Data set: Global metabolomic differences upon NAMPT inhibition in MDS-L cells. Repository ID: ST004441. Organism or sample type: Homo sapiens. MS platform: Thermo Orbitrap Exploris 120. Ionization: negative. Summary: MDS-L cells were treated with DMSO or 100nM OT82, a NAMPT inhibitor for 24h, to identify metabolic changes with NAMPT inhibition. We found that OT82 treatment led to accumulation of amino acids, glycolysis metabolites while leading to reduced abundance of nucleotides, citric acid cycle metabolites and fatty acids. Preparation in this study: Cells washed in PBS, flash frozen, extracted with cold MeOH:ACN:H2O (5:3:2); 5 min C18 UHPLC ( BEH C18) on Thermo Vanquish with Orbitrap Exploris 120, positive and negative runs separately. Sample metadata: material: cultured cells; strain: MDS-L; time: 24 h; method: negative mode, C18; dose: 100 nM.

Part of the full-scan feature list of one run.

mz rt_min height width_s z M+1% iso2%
169.087 3.33 3.4e4 3 - - -
257.176 3.33 3.2e4 3 - - -
143.021 3.34 3.8e4 3 - - -
116.911 3.34 3.3e4 6 - - -
371.138 3.34 3.6e4 2 - - -
145.039 3.34 3.4e4 2 - - -
551.363 3.34 3.3e4 5 - - -
417.211 3.34 3.3e4 21 - - -
347.094 3.35 3.5e4 7 - - -
453.271 3.35 3.3e4 2 - - -
119.947 3.35 1.7e5 60 - - -
241.108 3.35 7.6e4 2 - - -
163.040 3.35 5.7e4 6 - - -
116.914 3.35 3.9e4 4 - - -
157.872 3.35 3.4e4 4 - - -
73.030 3.35 3.3e4 8 - - -
425.109 3.35 3.3e4 2 - - -
303.109 3.36 3.3e4 4 - - -
202.970 3.36 4.2e4 3 - - -
531.064 3.36 4.1e4 2 - - -
145.027 3.36 3.9e4 15 - - -
403.288 3.36 3.2e4 4 - - -
243.917 3.36 3.2e4 9 - - -
96.009 3.37 4.1e4 9 - - -
525.201 3.37 4.0e4 9 - - -
889.574 3.37 3.3e4 6 - - -
655.456 3.37 3.1e4 2 - - -
144.923 3.37 3.4e4 10 - - -
166.023 3.37 2.9e4 2 - - -
116.942 3.37 7.4e4 3 - - -
243.124 3.37 5.0e4 4 - - -
248.973 3.37 3.8e4 5 - - -
470.261 3.37 2.9e4 9 - - -
446.170 3.38 6.4e4 23 - - -
271.082 3.38 5.2e4 5 - - -
302.073 3.38 4.0e4 5 - - -
155.071 3.38 3.6e4 8 - - -
611.329 3.38 3.5e4 9 - - -
236.817 3.38 3.3e4 4 - - -
116.907 3.38 3.1e4 8 - - -
97.931 3.38 3.1e4 12 - - -
313.175 3.38 3.0e4 4 - - -
249.078 3.38 3.0e4 4 - - -
185.045 3.38 5.2e4 3 - - -
137.024 3.38 4.1e4 8 - - -
128.942 3.38 3.3e4 4 - - -
371.138 3.38 3.2e4 5 - - -
295.264 3.39 1.8e5 3 1 22 -
579.357 3.39 5.4e4 4 - - -
395.293 3.39 4.1e4 3 - - -
590.338 3.39 3.8e4 2 - - -
680.478 3.39 3.4e4 8 - - -
473.283 3.39 3.0e4 3 - - -
351.221 3.39 2.9e4 3 - - -
159.919 3.40 5.8e4 8 - - -
171.832 3.40 4.8e4 7 - - -
249.985 3.40 3.6e4 5 - - -
259.865 3.40 3.4e4 3 - - -
331.140 3.40 3.1e4 3 - - -
83.050 3.40 3.0e4 10 - - -
113.061 3.40 3.0e4 5 - - -
129.976 3.40 4.3e4 13 - - -
116.951 3.40 3.8e4 9 - - -
257.176 3.40 3.2e4 3 - - -
163.912 3.40 3.2e4 5 - - -
199.170 3.40 3.1e4 1 - - -
122.024 3.40 3.0e4 6 - - -
248.582 3.41 7.7e4 11 - - -
513.355 3.41 5.1e4 4 - - -
876.506 3.41 4.8e4 22 - - -
207.106 3.41 4.2e4 18 - - -
229.145 3.41 3.3e4 4 - - -
215.129 3.41 3.0e4 3 - - -
275.114 3.41 2.9e4 1 - - -
221.082 3.41 4.0e4 4 - - -
212.911 3.41 3.9e4 20 - - -
168.034 3.41 3.4e4 8 - - -
158.912 3.41 4.9e4 5 - - -
222.121 3.41 4.7e4 15 - - -
116.964 3.41 4.4e4 7 - - -
239.060 3.41 3.6e4 9 - - -
242.176 3.41 3.5e4 8 - - -
720.497 3.42 3.1e4 6 - - -
411.094 3.42 3.0e4 5 - - -
120.032 3.42 1.4e5 26 - - -
279.164 3.42 4.1e4 6 - - -
116.909 3.42 3.7e4 7 - - -
819.595 3.42 3.7e4 18 - - -
185.045 3.42 3.4e4 4 - - -
116.953 3.43 4.0e4 7 - - -
211.988 3.43 3.6e4 6 - - -
217.108 3.43 3.2e4 4 - - -
83.025 3.43 1.8e5 2 - - -
285.098 3.43 2.9e4 5 - - -
135.043 3.44 4.1e4 12 - - -
116.904 3.44 3.8e4 2 - - -
315.145 3.44 3.5e4 5 - - -
213.113 3.44 3.3e4 4 - - -
538.377 3.44 3.2e4 3 - - -
183.066 3.44 3.0e4 2 - - -
397.255 3.44 3.5e4 9 - - -
116.972 3.45 1.9e5 22 - - -
171.832 3.45 6.4e4 1 - - -
307.195 3.45 4.6e4 19 - - -
80.002 3.45 4.2e4 14 - - -
470.261 3.45 4.2e4 6 - - -
760.512 3.45 4.1e4 10 - - -
320.190 3.45 4.0e4 11 - - -
289.129 3.45 3.6e4 5 - - -
677.449 3.45 3.5e4 9 - - -
303.109 3.45 3.2e4 2 - - -
341.824 3.45 3.1e4 3 - - -
99.926 3.45 3.4e5 3 - - -
276.054 3.45 4.3e4 11 - - -
221.082 3.45 3.6e4 5 - - -
231.051 3.45 3.3e4 6 - - -
590.338 3.45 3.2e4 3 - - -
185.082 3.46 6.1e4 5 - - -
705.572 3.46 4.0e4 2 - - -
536.406 3.46 3.7e4 4 - - -
317.124 3.46 3.3e4 14 - - -
293.080 3.46 3.1e4 2 - - -
121.944 3.46 7.4e4 8 - - -
126.905 3.46 4.3e4 15 - - -
163.912 3.46 3.9e4 9 - - -
171.030 3.46 3.8e4 10 - - -
136.899 3.46 3.4e4 3 - - -
66.018 3.46 6.0e4 2 - - -
392.317 3.46 5.6e4 9 - - -
288.778 3.46 4.1e4 9 - - -
73.030 3.46 3.0e4 4 - - -
236.817 3.46 2.9e4 2 - - -
69.009 3.47 5.2e4 2 - - -
115.004 3.47 4.5e4 14 - - -
445.239 3.47 4.1e4 6 - - -
302.073 3.47 3.2e4 3 - - -
332.174 3.47 2.9e4 4 - - -
569.329 3.47 8.2e4 29 - - -
331.140 3.47 3.2e4 5 - - -
468.290 3.47 3.2e4 4 - - -
403.289 3.47 3.1e4 5 - - -
317.161 3.48 3.3e4 2 - - -
295.264 3.48 3.8e5 3 1 19 -
118.918 3.48 4.4e4 14 - - -
116.944 3.48 4.3e4 6 - - -
377.267 3.48 4.2e4 3 - - -
249.153 3.48 3.3e4 8 - - -
143.021 3.48 3.3e4 2 - - -
201.906 3.49 3.1e5 49 - - -
136.893 3.49 5.3e4 2 - - -
157.886 3.49 4.3e4 2 - - -
625.560 3.49 4.2e4 3 - - -
157.087 3.49 5.1e4 13 - - -
453.271 3.50 4.5e4 2 - - -
128.933 3.50 4.3e4 12 - - -
171.832 3.50 4.0e4 2 - - -
156.912 3.50 3.2e4 11 - - -
117.019 3.50 3.1e4 4 - - -
818.592 3.50 5.4e4 10 - - -
207.012 3.50 4.3e4 9 - - -
513.365 3.50 4.1e4 11 - - -
202.970 3.50 3.2e4 2 - - -
677.550 3.50 1.1e5 13 - - -
116.905 3.50 3.3e4 3 - - -
369.301 3.51 6.4e4 3 1 29 -
171.832 3.51 6.4e4 2 - - -
177.913 3.51 4.0e4 11 - - -
395.293 3.51 3.7e4 8 - - -
243.917 3.51 3.7e4 3 - - -
211.988 3.51 3.6e4 4 - - -
71.014 3.51 3.2e4 7 - - -
210.044 3.51 2.9e4 7 - - -
92.928 3.51 1.3e5 32 - - -
215.129 3.51 3.7e4 2 - - -
301.129 3.51 3.7e4 15 - - -
221.067 3.51 3.5e4 10 - - -
750.545 3.51 3.2e4 4 - - -
116.896 3.51 3.0e4 3 - - -
96.020 3.51 2.9e4 4 - - -
705.572 3.51 2.9e4 4 - - -
160.912 3.52 4.4e4 5 - - -
99.926 3.52 3.4e5 3 - - -
571.326 3.52 3.7e4 14 - - -
166.023 3.52 3.6e4 2 - - -
128.942 3.52 3.5e4 10 - - -
314.805 3.52 3.4e4 5 - - -
261.098 3.52 3.2e4 9 - - -
249.078 3.52 3.1e4 3 - - -
181.018 3.52 3.0e4 2 - - -
134.035 3.53 6.8e4 8 - - -
136.991 3.53 3.9e4 2 - - -
82.029 3.53 3.6e4 3 - - -
371.138 3.53 3.3e4 3 - - -
162.914 3.53 1.1e5 32 - - -
163.040 3.53 5.4e4 16 - - -
179.035 3.53 4.7e4 7 - - -
285.098 3.53 3.2e4 8 - - -
201.957 3.54 1.6e5 27 - - -
116.963 3.54 4.9e4 9 - - -
679.547 3.54 4.8e4 14 - - -
130.957 3.54 4.7e4 13 - - -
137.987 3.54 3.8e4 3 - - -
445.239 3.54 3.7e4 4 - - -
229.145 3.54 3.7e4 6 - - -
116.905 3.54 3.6e4 4 - - -
199.932 3.54 3.0e4 3 - - -
293.080 3.54 3.0e4 3 - - -
155.035 3.54 2.9e4 4 - - -
317.124 3.54 5.4e4 2 - - -
487.268 3.54 4.8e4 6 - - -
403.289 3.54 4.1e4 3 - - -
122.024 3.54 4.1e4 4 - - -
189.077 3.54 3.1e4 5 - - -
184.916 3.55 4.8e4 8 - - -
137.024 3.55 4.2e4 7 - - -
298.857 3.55 2.9e4 3 - - -
204.973 3.55 4.2e4 8 - - -
122.976 3.55 3.5e4 9 - - -
202.958 3.55 3.2e4 10 - - -
171.832 3.55 4.5e4 4 - - -
162.866 3.55 4.0e4 10 - - -
759.509 3.56 4.3e4 5 - - -
141.924 3.56 3.9e4 5 - - -
459.352 3.56 4.5e4 2 - - -
199.170 3.56 3.3e4 5 - - -
337.236 3.56 3.0e4 4 - - -
401.141 3.57 3.3e4 5 - - -
536.406 3.57 4.0e4 4 - - -
470.261 3.57 3.5e4 7 - - -
136.863 3.58 2.2e5 14 - - -
248.973 3.58 5.6e4 2 - - -
677.448 3.58 3.6e4 3 - - -
117.019 3.58 3.5e4 2 - - -
171.030 3.58 4.3e4 5 - - -
116.946 3.58 4.0e4 12 - - -
257.176 3.58 3.4e4 4 - - -
329.160 3.58 3.2e4 3 - - -
168.034 3.58 3.2e4 6 - - -
121.039 3.59 3.1e4 4 - - -
365.164 3.59 1.3e5 4 - - -
158.871 3.59 1.2e5 14 - - -
155.866 3.59 1.2e5 1 - - -
421.148 3.59 7.5e4 13 - - -
114.020 3.59 6.1e4 3 - - -
160.868 3.59 5.9e4 2 - - -
229.144 3.59 4.7e4 2 - - -
750.544 3.59 4.6e4 3 - - -
468.290 3.59 4.3e4 6 - - -
156.912 3.59 4.2e4 5 - - -
269.212 3.59 3.9e4 12 - - -
69.009 3.59 3.4e4 8 - - -
116.895 3.59 3.4e4 4 - - -
84.009 3.59 2.9e4 3 - - -
119.933 3.59 1.1e5 4 - - -
342.173 3.59 6.6e4 3 - - -
199.061 3.59 6.4e4 6 - - -
135.043 3.59 4.5e4 3 - - -
367.269 3.59 4.4e4 8 - - -
83.050 3.59 3.6e4 2 - - -
257.139 3.60 3.8e4 2 - - -
143.021 3.60 3.7e4 2 - - -
116.910 3.60 3.4e4 9 - - -
315.145 3.60 4.4e4 5 - - -
98.025 3.60 3.8e4 9 - - -
182.989 3.60 3.5e4 3 - - -
611.329 3.60 3.3e4 8 - - -
122.024 3.60 2.9e4 6 - - -
241.073 3.61 5.8e4 3 - - -
836.538 3.61 5.6e4 5 - - -
116.948 3.61 5.4e4 3 - - -
371.138 3.61 4.5e4 5 - - -
399.948 3.61 4.5e4 4 - - -
126.905 3.61 4.1e4 2 - - -
243.124 3.61 3.9e4 3 - - -
184.916 3.61 3.8e4 3 - - -
596.348 3.61 3.6e4 2 - - -
66.018 3.61 3.2e4 5 - - -
417.322 3.61 3.1e4 1 - - -
116.972 3.61 1.4e5 4 - - -
136.893 3.61 8.5e4 2 - - -
240.081 3.61 5.2e4 20 - - -
281.248 3.61 5.0e4 1 - - -
235.820 3.61 4.4e4 7 - - -
301.129 3.61 3.7e4 4 - - -
327.180 3.61 3.1e4 2 - - -
258.955 3.61 3.0e4 3 - - -
249.985 3.62 4.9e4 14 - - -
247.082 3.62 5.6e4 5 - - -
116.945 3.62 5.5e4 5 - - -
185.046 3.62 4.1e4 9 - - -
341.197 3.63 3.6e4 2 - - -
145.027 3.63 3.2e4 3 - - -
94.925 3.63 1.1e5 28 - - -
258.845 3.63 5.6e4 3 - - -
347.880 3.63 4.7e4 2 - - -
79.030 3.63 4.3e4 2 - - -
347.094 3.64 4.8e4 3 - - -
116.903 3.64 4.6e4 8 - - -
248.973 3.64 2.9e4 2 - - -
173.829 3.64 4.5e4 4 - - -
241.217 3.64 3.9e4 3 - - -
272.794 3.64 3.5e4 2 - - -
445.372 3.64 2.2e5 4 1 25 -
669.298 3.64 2.0e5 9 - - -
153.869 3.64 1.3e5 11 - - -
95.952 3.64 4.2e4 2 - - -
161.936 3.64 3.5e4 3 - - -
132.900 3.65 2.7e5 11 - - -
194.906 3.65 1.8e5 2 - - -
341.223 3.65 1.7e5 4 1 25 39
351.252 3.65 1.2e5 4 - - -
383.190 3.65 5.4e4 3 - - -
147.019 3.65 5.0e4 7 - - -
276.058 3.65 4.9e4 10 - - -
115.004 3.65 4.4e4 5 - - -
311.981 3.65 4.2e4 6 - - -
83.050 3.65 3.7e4 3 - - -
567.536 3.65 2.0e5 2 1 37 -
589.518 3.65 1.8e5 2 1 59 -
119.933 3.65 1.2e5 4 - - -
523.349 3.65 1.1e5 4 - - -
321.238 3.65 4.7e4 1 - - -
189.077 3.65 3.7e4 2 - - -
257.139 3.65 3.2e4 5 - - -
423.182 3.66 2.5e5 4 1 25 -
757.657 3.66 1.3e5 3 1 64 -
100.926 3.66 7.3e4 6 - - -
368.242 3.66 5.5e4 2 - - -
367.272 3.66 5.2e4 3 - - -
837.485 3.66 4.4e4 6 - - -
671.297 3.66 4.1e4 8 - - -
277.051 3.66 2.0e5 12 - - -
137.892 3.66 1.8e5 13 - - -
319.241 3.66 1.1e5 3 - - -
589.469 3.66 7.3e4 3 1 49 -
115.950 3.66 6.8e4 10 - - -
429.213 3.66 6.1e4 6 - - -
138.890 3.66 5.7e4 11 - - -
175.887 3.66 5.1e4 12 - - -
167.837 3.67 1.8e5 10 - - -
218.858 3.67 1.1e5 6 - - -
329.270 3.67 8.3e4 3 - - -
215.859 3.67 8.2e4 8 - - -
157.886 3.67 5.5e4 5 - - -
227.074 3.67 5.4e4 5 - - -
187.025 3.67 5.2e4 6 - - -
117.055 3.67 4.1e4 4 - - -
160.869 3.67 3.4e4 2 - - -
83.025 3.67 2.7e5 2 - - -
147.959 3.67 2.2e5 84 - - -
93.021 3.67 1.7e5 52 - - -
116.945 3.67 5.8e4 5 - - -
116.963 3.67 5.4e4 12 - - -
116.909 3.67 5.1e4 9 - - -
399.975 3.67 4.2e4 8 - - -
524.352 3.67 4.1e4 3 - - -
318.778 3.67 4.0e4 6 - - -
288.779 3.67 3.7e4 4 - - -
420.153 3.67 3.6e4 2 - - -
227.041 3.67 3.2e4 2 - - -
275.054 3.68 4.2e5 26 - - -
501.110 3.68 4.6e4 8 - - -
166.023 3.68 4.5e4 2 - - -
144.923 3.68 4.0e4 8 - - -
258.955 3.68 3.8e4 5 - - -
116.959 3.68 3.3e4 2 - - -
345.883 3.68 1.5e5 12 - - -
344.886 3.68 6.0e4 8 - - -
438.686 3.68 4.6e4 11 - - -
759.509 3.68 4.4e4 8 - - -
97.931 3.68 4.5e4 2 - - -
80.002 3.68 3.9e4 5 - - -
234.820 3.69 1.5e5 10 - - -
171.832 3.69 5.8e4 6 - - -
311.981 3.69 4.9e4 4 - - -
116.895 3.69 4.5e4 5 - - -
145.027 3.69 3.4e4 2 - - -
309.280 3.69 7.0e4 3 - - -
241.072 3.69 5.2e4 2 - - -
146.962 3.69 5.1e4 9 - - -
171.030 3.69 4.6e4 3 - - -
314.785 3.70 6.8e4 5 - - -
236.817 3.70 6.6e4 6 - - -
269.212 3.70 4.0e4 2 - - -
258.851 3.70 3.9e4 3 - - -
316.779 3.70 3.1e5 7 - - -
317.779 3.70 1.2e5 5 - - -
272.820 3.70 7.6e4 12 - - -
259.865 3.70 5.5e4 11 - - -
346.883 3.70 5.2e4 2 - - -
201.957 3.71 2.4e5 8 - - -
525.201 3.71 8.7e4 5 - - -
270.797 3.71 6.5e4 8 - - -
135.043 3.71 5.3e4 8 - - -
120.931 3.71 5.2e4 6 - - -
760.512 3.71 4.5e4 3 - - -
101.924 3.71 3.9e4 2 - - -
242.176 3.71 3.1e4 1 - - -
343.886 3.71 2.0e5 10 - - -
419.151 3.71 1.5e5 16 - - -
